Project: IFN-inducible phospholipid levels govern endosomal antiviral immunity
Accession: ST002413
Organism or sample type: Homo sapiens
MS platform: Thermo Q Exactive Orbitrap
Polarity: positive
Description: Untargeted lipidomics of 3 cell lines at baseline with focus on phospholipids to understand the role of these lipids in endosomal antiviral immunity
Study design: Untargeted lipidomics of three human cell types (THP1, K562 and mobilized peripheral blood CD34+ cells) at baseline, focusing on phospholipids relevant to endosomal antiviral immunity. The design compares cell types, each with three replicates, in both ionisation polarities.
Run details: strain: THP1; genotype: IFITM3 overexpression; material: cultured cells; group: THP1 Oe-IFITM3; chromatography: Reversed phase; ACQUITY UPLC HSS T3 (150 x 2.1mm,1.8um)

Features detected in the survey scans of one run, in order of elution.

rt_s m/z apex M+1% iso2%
69 331.0140 3.3e5 - -
69 448.9985 2.7e5 - -
69 144.9848 2.0e5 - -
69 167.0079 1.8e5 - -
69 495.0202 1.4e5 - -
69 250.9493 1.3e5 - -
69 308.9074 1.2e5 - -
69 413.0172 1.2e5 - -
69 249.0111 1.2e5 - -
69 198.1601 1.2e5 - -
69 173.0785 1.2e5 - -
69 347.9959 1.2e5 - -
69 300.9671 1.1e5 - -
69 278.8810 9.4e4 - -
69 222.0293 8.7e4 - -
69 322.8448 8.7e4 - -
69 332.9522 8.4e4 - -
69 177.0610 7.3e4 - -
69 346.9879 6.9e4 - -
69 258.0692 6.6e4 - -
69 192.0243 6.4e4 - -
69 324.9647 6.1e4 - -
69 426.8299 5.6e4 - -
69 268.0299 5.4e4 - -
69 175.1191 1.8e5 - -
69 233.0787 1.3e5 - -
69 226.9044 1.1e5 - -
69 140.0683 9.4e4 - -
69 212.9722 8.1e4 - -
69 126.0893 5.9e4 - -
69 195.1230 4.8e4 - -
69 146.9819 4.0e4 - -
69 241.0363 2.8e4 - -
69 635.1411 2.5e4 - -
70 132.1021 2.1e5 - -
70 156.0788 8.9e4 - -
70 613.1597 4.6e4 - -
70 427.0957 3.3e4 - -
70 272.0177 3.2e4 - -
71 277.1050 3.1e5 - -
71 321.1314 2.6e5 - -
71 202.1804 9.6e4 - -
71 153.0636 6.3e4 - -
71 239.1491 5.9e4 - -
71 428.0372 5.0e4 - -
71 359.2406 4.8e4 - -
71 148.0606 4.5e4 - -
71 628.3830 4.2e4 - -
71 178.1228 3.2e4 - -
71 375.2144 2.9e4 - -
71 150.1280 2.5e4 - -
72 157.0838 3.2e5 - -
72 289.1625 7.9e4 - -
72 195.0879 2.7e4 - -
72 168.1360 2.6e4 - -
72 267.1679 2.0e4 - -
72 177.1026 1.9e4 - -
72 245.1863 9.9e4 11 -
72 212.1648 1.8e4 - -
74 272.1859 3.0e4 - -
74 308.0914 2.9e4 - -
74 192.1597 1.6e4 - -
74 266.1521 1.3e4 - -
74 348.0707 5.2e4 - -
74 425.1366 1.3e4 - -
76 245.1363 5.5e4 - -
76 212.0433 2.0e4 - -
76 261.1104 1.7e4 - -
76 215.0852 1.3e4 - -
76 240.1808 4.6e4 - -
76 347.2045 1.8e4 - -
76 364.0656 1.5e4 - -
76 358.8217 1.5e4 - -
76 284.8634 1.4e4 - -
78 215.1256 3.9e4 - -
78 139.0732 3.6e4 - -
78 259.1519 1.4e4 - -
78 169.0862 1.4e4 - -
78 546.7903 1.3e4 - -
79 442.8048 1.6e4 - -
79 344.8273 1.3e4 - -
80 399.1450 2.0e4 - -
81 266.8973 2.1e4 - -
82 226.1803 3.1e5 - -
82 266.1729 1.8e5 - -
82 244.1910 1.8e5 - -
82 130.1593 1.5e5 - -
82 198.1855 6.0e4 - -
82 585.3750 5.4e4 39 -
82 138.0916 4.1e4 - -
82 286.2379 1.8e4 - -
82 183.1019 1.3e4 - -
83 420.8227 2.4e4 - -
83 524.8086 1.6e4 - -
83 164.0933 1.6e5 - -
83 211.1325 9.3e4 - -
83 209.1274 7.8e4 - -
83 327.2505 7.6e4 - -
83 246.0932 5.1e4 - -
83 313.2349 3.4e4 - -
83 178.1089 1.7e4 - -
83 245.0995 1.6e4 - -
83 518.8003 1.5e4 - -
83 234.9179 1.5e4 - -
85 502.8261 2.5e4 - -
85 307.0836 1.5e4 - -
85 273.1674 5.3e4 - -
85 398.8408 4.3e4 - -
87 255.1594 4.0e4 - -
87 163.1232 2.4e4 - -
87 272.1858 2.3e4 - -
89 445.9737 1.3e4 - -
90 213.1472 1.5e4 - -
94 282.1703 1.4e4 - -
96 288.2172 7.7e4 - -
96 331.2095 2.1e4 - -
96 309.2274 1.6e4 - -
98 202.0436 4.4e4 - -
99 159.0419 1.4e5 8 -
99 155.0470 1.3e5 - -
99 287.2331 3.5e4 - -
99 127.0158 2.9e4 - -
99 140.0109 1.6e4 - -
103 166.0518 3.1e4 - -
103 163.1332 2.0e4 - -
104 222.0552 2.4e4 - -
107 165.0511 2.4e5 - -
107 203.0068 1.3e4 - -
109 244.0963 3.6e4 - -
109 142.0350 2.4e4 - -
109 183.0617 1.1e5 - -
109 225.1086 6.7e4 - -
109 186.0797 5.4e4 - -
109 181.0147 4.5e4 - -
109 167.0487 4.0e4 - -
109 183.0981 1.9e4 - -
109 384.2959 1.5e4 - -
110 373.1286 4.1e4 - -
110 194.1178 3.9e4 - -
110 185.0593 1.7e4 - -
111 222.0378 1.7e4 - -
112 485.3592 1.7e5 29 5
112 206.0777 1.3e4 - -
113 243.1832 7.6e4 30 -
113 521.3361 3.7e4 29 25
115 200.0231 2.6e4 - -
116 216.1962 2.4e4 - -
116 403.1391 2.1e4 - -
116 157.9747 2.0e4 - -
116 204.0903 1.5e4 - -
116 175.9854 1.4e4 - -
118 472.2759 5.5e4 20 -
118 242.2845 3.2e4 - -
118 236.9571 2.3e4 - -
120 261.1125 7.9e4 16 -
120 243.1019 2.5e4 - -
120 348.2175 1.7e4 - -
120 297.9170 1.3e4 - -
122 243.1192 2.6e4 - -
122 218.9845 2.6e4 - -
122 177.0436 1.4e4 - -
123 185.0860 1.5e4 - -
124 140.0020 1.1e5 - -
124 237.9550 3.5e4 - -
124 201.0722 1.7e4 - -
125 218.2117 1.7e4 - -
125 442.3379 1.6e4 - -
125 184.0570 1.6e4 - -
127 284.0929 3.5e4 - -
127 283.0953 3.1e4 - -
127 238.0154 2.1e4 - -
127 265.1226 1.6e4 - -
127 284.1535 1.5e4 - -
127 268.1759 1.5e4 - -
127 403.1391 1.5e5 - -
129 199.0756 2.5e4 - -
133 472.2759 2.1e4 - -
134 433.1497 9.7e4 22 -
135 516.2091 1.5e4 - -
140 343.1179 8.3e4 - -
142 188.1759 2.1e4 - -
142 230.2117 1.6e4 - -
142 466.1760 1.9e5 23 -
142 139.9880 1.8e5 - -
142 449.1492 1.3e5 - -
142 199.0392 7.8e4 - -
142 244.1396 6.9e4 - -
142 241.0861 5.7e4 - -
142 139.0181 3.3e4 - -
143 140.9859 1.6e5 - -
145 266.1754 4.6e4 14 -
145 158.0127 4.0e4 - -
146 202.0926 9.4e4 - -
146 158.9725 5.7e4 - -
146 182.0319 2.4e4 - -
146 172.9758 2.2e4 - -
147 200.9968 1.2e5 - -
147 185.0825 3.7e4 - -
147 262.1501 1.9e4 - -
149 315.1781 2.5e4 - -
